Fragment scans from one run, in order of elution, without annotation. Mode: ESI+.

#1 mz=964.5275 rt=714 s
'146.981','410' '164.993','74' '244.953','30' '513.232','42' '623.503','95' '624.497','87' '645.231','30' '645.481','700' '646.392','39' '646.451','173' '646.487','336' '647.444','31' '647.484','54' '769.475','680' '770.342','63' '770.467','271' '771.416','58' '771.490','153' '772.454','35' '828.343','65' '828.544','999' '829.549','567' '830.433','36' '830.554','143'

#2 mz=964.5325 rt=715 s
'146.982','329' '188.008','33' '226.942','36' '623.495','72' '624.512','43' '645.486','590' '646.490','271' '647.482','76' '769.327','65' '769.376','77' '769.484','570' '770.485','314' '771.473','86' '810.486','31' '828.553','999' '829.558','466' '830.562','148'

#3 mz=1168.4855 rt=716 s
'104.108','85' '146.988','100' '184.074','105' '185.059','84' '226.955','170' '645.479','163' '719.477','82' '752.510','88' '753.543','73' '769.396','83' '769.461','200' '770.435','57' '770.501','153' '771.484','67' '778.530','130' '781.583','67' '804.493','64' '828.390','76' '828.562','999' '829.441','98' '829.552','736' '829.637','76' '830.522','88' '830.568','133' '854.578','66' '896.523','81' '897.556','75' '898.564','53'

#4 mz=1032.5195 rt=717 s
'146.984','137' '226.952','176' '645.375','60' '645.489','270' '646.488','149' '647.455','41' '769.485','514' '770.487','183' '771.443','33' '771.477','41' '778.542','52' '790.519','30' '810.499','36' '828.411','79' '828.552','999' '829.402','66' '829.559','694' '830.530','169' '830.573','178' '831.526','56' '896.545','43' '897.552','33'

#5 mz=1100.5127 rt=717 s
'226.950','45' '769.484','55' '770.479','31' '770.518','34' '771.471','39' '778.513','53' '802.502','53' '803.517','37' '828.549','999' '829.387','36' '829.439','126' '829.552','468' '830.363','37' '830.520','86' '830.578','220' '896.526','138' '897.472','37' '897.533','40' '898.536','42' '964.511','41' '964.562','50' '965.417','35' '965.490','48' '1100.521','50'

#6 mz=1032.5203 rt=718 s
'146.956','31' '146.982','160' '226.949','88' '623.499','35' '645.379','38' '645.482','255' '646.497','117' '769.474','349' '770.489','180' '771.482','47' '828.404','44' '828.553','999' '829.388','41' '829.556','458' '830.556','209' '831.536','38' '896.555','38'

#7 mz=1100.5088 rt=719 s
'226.954','118' '437.099','36' '619.461','37' '645.388','37' '645.473','126' '646.480','73' '752.482','33' '753.496','44' '769.480','401' '770.415','67' '770.487','162' '771.495','38' '778.453','38' '790.542','35' '803.566','33' '814.419','36' '824.575','37' '827.533','33' '828.218','33' '828.331','32' '828.394','67' '828.562','999' '828.677','36' '829.446','79' '829.561','584' '830.557','190' '831.561','64' '896.541','67'

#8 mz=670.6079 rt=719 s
'123.117','52' '311.299','56' '670.606','999'

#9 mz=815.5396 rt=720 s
'146.982','753' '164.008','101' '184.073','999' '185.076','61' '513.237','64' '609.477','95' '619.468','175' '620.467','53' '623.505','65' '631.461','297' '632.468','213' '633.483','100' '634.486','52' '645.486','220' '646.490','113' '651.522','50' '673.521','58' '693.432','60' '755.386','63' '755.467','189' '756.440','176' '756.483','79' '769.478','159' '770.497','56' '802.543','79' '811.478','104' '813.490','61' '815.532','137'

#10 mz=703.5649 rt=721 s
'158.965','75' '161.136','36' '184.072','999' '185.077','82' '226.953','207' '294.945','53' '333.189','87' '335.168','52' '335.219','415' '336.182','42' '336.226','105' '362.914','32' '701.536','32' '703.564','237'

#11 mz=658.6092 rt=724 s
'262.242','15' '658.607','999'

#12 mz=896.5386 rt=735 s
'146.981','327' '226.949','59' '623.500','110' '624.503','50' '645.484','751' '646.488','317' '647.492','82' '769.476','624' '770.482','331' '771.486','80' '828.550','999' '829.552','502' '830.557','146'

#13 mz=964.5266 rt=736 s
'146.982','299' '226.953','147' '336.929','36' '362.920','47' '430.908','48' '513.245','36' '623.501','68' '624.506','53' '645.486','492' '646.489','254' '647.494','73' '760.491','65' '769.478','520' '770.483','296' '771.489','62' '828.552','999' '829.426','45' '829.552','487' '830.560','137' '831.557','33'

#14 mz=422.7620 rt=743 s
'125.003','93' '163.015','183' '181.022','43' '184.070','106' '227.060','34' '331.212','102' '367.194','999' '368.199','327' '369.208','46' '371.179','33' '385.199','74' '386.221','41' '419.256','128'

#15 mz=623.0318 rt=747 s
'125.990','68' '204.973','57' '247.933','65' '274.934','47' '287.950','76' '289.943','65' '291.957','52' '309.954','48' '331.955','161' '333.950','55' '349.963','47' '351.952','118' '352.937','52' '373.962','48' '393.969','220' '395.966','51' '413.972','117' '415.969','101' '455.993','208' '457.979','69' '475.993','342' '477.993','439' '478.987','60' '540.006','999' '541.009','114' '558.019','334' '602.027','50' '623.032','966'

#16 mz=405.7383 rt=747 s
'162.969','98' '163.019','270' '181.030','185' '184.077','600' '185.079','148' '188.989','93' '196.996','98' '199.010','155' '201.011','85' '203.049','89' '209.006','78' '216.960','95' '239.048','84' '256.004','89' '266.896','74' '297.023','76' '327.162','143' '329.177','118' '331.103','133' '331.151','106' '333.152','999' '334.153','162' '335.163','165' '337.213','75' '339.219','114' '343.183','103' '351.153','84' '353.180','86'

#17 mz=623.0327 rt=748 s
'269.936','56' '274.938','39' '289.941','89' '291.933','57' '311.949','61' '329.957','39' '331.915','43' '331.955','107' '349.972','44' '351.959','85' '352.947','38' '353.942','42' '393.973','266' '394.970','40' '411.972','47' '413.975','142' '415.968','168' '455.991','181' '457.002','44' '457.978','76' '475.993','200' '477.988','280' '478.988','50' '540.007','999' '541.004','118' '558.018','348' '559.017','47' '623.031','924'

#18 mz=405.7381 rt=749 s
'95.084','57' '125.000','121' '145.992','56' '154.957','85' '162.984','61' '163.015','239' '165.042','81' '181.037','87' '184.073','375' '185.012','68' '187.003','63' '190.956','68' '217.008','93' '227.032','65' '238.008','66' '264.273','70' '282.862','66' '311.992','66' '330.023','59' '331.134','205' '333.148','999' '334.123','107' '334.156','190' '335.159','126' '337.194','58' '339.217','126' '347.186','65' '361.187','113'

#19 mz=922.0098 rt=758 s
'226.959','55' '296.223','59' '327.170','51' '391.302','51' '510.869','66' '623.729','51' '640.252','74' '657.489','55' '801.875','54' '922.010','999'

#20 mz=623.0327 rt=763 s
'125.991','34' '269.936','40' '287.944','37' '289.944','63' '290.928','43' '291.937','38' '309.953','44' '329.964','41' '331.953','133' '333.946','46' '349.965','35' '351.961','72' '353.960','59' '354.942','35' '373.965','62' '393.969','219' '413.975','132' '415.971','146' '455.990','223' '457.982','65' '475.993','234' '477.988','366' '478.985','70' '540.005','999' '541.007','102' '558.019','329' '559.023','46' '623.032','971'

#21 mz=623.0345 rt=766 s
'125.991','38' '269.938','48' '274.933','38' '287.946','58' '289.941','69' '290.927','55' '291.937','39' '329.959','54' '331.950','120' '333.947','38' '351.958','91' '353.952','52' '354.941','42' '393.970','243' '395.962','56' '411.976','44' '413.979','152' '415.971','135' '455.990','242' '457.987','70' '475.994','252' '477.991','410' '478.988','68' '540.007','999' '541.009','126' '558.015','378' '559.010','39' '623.031','873'

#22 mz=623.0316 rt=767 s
'125.989','50' '245.939','43' '247.933','37' '269.938','55' '287.949','33' '289.942','85' '291.937','49' '311.945','36' '329.955','40' '331.952','112' '333.946','42' '351.956','78' '353.947','67' '371.967','33' '373.967','42' '393.971','206' '413.977','177' '415.973','171' '455.987','218' '457.983','61' '475.993','243' '477.988','382' '540.007','999' '541.005','118' '558.018','322' '559.021','33' '623.031','895'

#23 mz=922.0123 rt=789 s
'175.027','33' '301.157','59' '339.228','31' '353.171','28' '530.882','27' '565.937','35' '643.963','35' '677.978','46' '789.991','45' '791.007','30' '922.014','999'

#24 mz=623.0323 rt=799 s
'269.933','49' '274.930','45' '289.943','81' '291.941','53' '311.949','43' '329.955','42' '331.955','147' '349.967','40' '351.953','91' '353.955','53' '371.973','39' '373.965','54' '393.971','235' '395.967','59' '411.981','50' '413.974','164' '415.973','136' '416.959','49' '455.985','252' '457.981','69' '475.993','243' '477.987','434' '478.975','51' '540.006','996' '541.012','126' '558.017','375' '559.016','37' '623.032','999'

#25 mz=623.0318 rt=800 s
'125.991','44' '269.936','39' '287.950','61' '289.946','83' '290.928','39' '291.937','41' '311.946','42' '329.958','48' '331.955','109' '333.948','46' '351.959','79' '353.958','51' '373.967','38' '393.971','285' '395.968','65' '413.976','170' '415.971','157' '416.958','41' '455.988','214' '457.983','65' '475.993','219' '477.989','407' '478.990','61' '540.006','999' '541.010','134' '557.939','45' '558.016','353' '623.032','930'

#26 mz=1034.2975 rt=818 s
'301.142','110' '413.264','999' '414.273','308' '415.273','55' '643.974','41'

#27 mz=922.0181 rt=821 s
'299.126','27' '301.133','33' '413.261','28' '922.024','999'

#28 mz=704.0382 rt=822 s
'262.952','55' '355.051','66' '433.878','74' '582.005','57' '601.946','62' '602.024','82' '643.932','86' '644.006','999' '645.015','113'

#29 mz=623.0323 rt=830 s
'125.992','46' '204.975','43' '269.936','44' '274.929','35' '289.941','85' '291.933','48' '329.956','52' '331.956','132' '333.951','36' '349.964','43' '351.957','94' '353.957','50' '373.966','51' '393.970','255' '411.982','45' '413.978','165' '415.970','175' '416.965','35' '455.987','188' '457.982','81' '475.993','209' '477.988','386' '478.985','65' '540.005','999' '541.007','133' '558.015','342' '559.019','43' '623.032','968'

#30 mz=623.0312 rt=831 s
'125.992','42' '204.975','35' '269.938','60' '287.946','34' '289.942','69' '290.931','36' '291.938','47' '311.950','34' '331.954','118' '349.961','36' '351.960','96' '352.941','37' '353.955','63' '373.962','57' '393.971','227' '395.967','36' '413.976','145' '415.972','141' '455.987','200' '457.984','64' '475.990','201' '477.988','404' '478.986','52' '540.007','999' '541.008','139' '558.018','326' '559.020','38' '623.033','903'

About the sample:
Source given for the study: animalia
Acquired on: maXis
Preparation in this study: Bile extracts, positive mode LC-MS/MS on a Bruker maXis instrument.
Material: gallbladder
Method: positive mode LC-MS/MS, maXis
Data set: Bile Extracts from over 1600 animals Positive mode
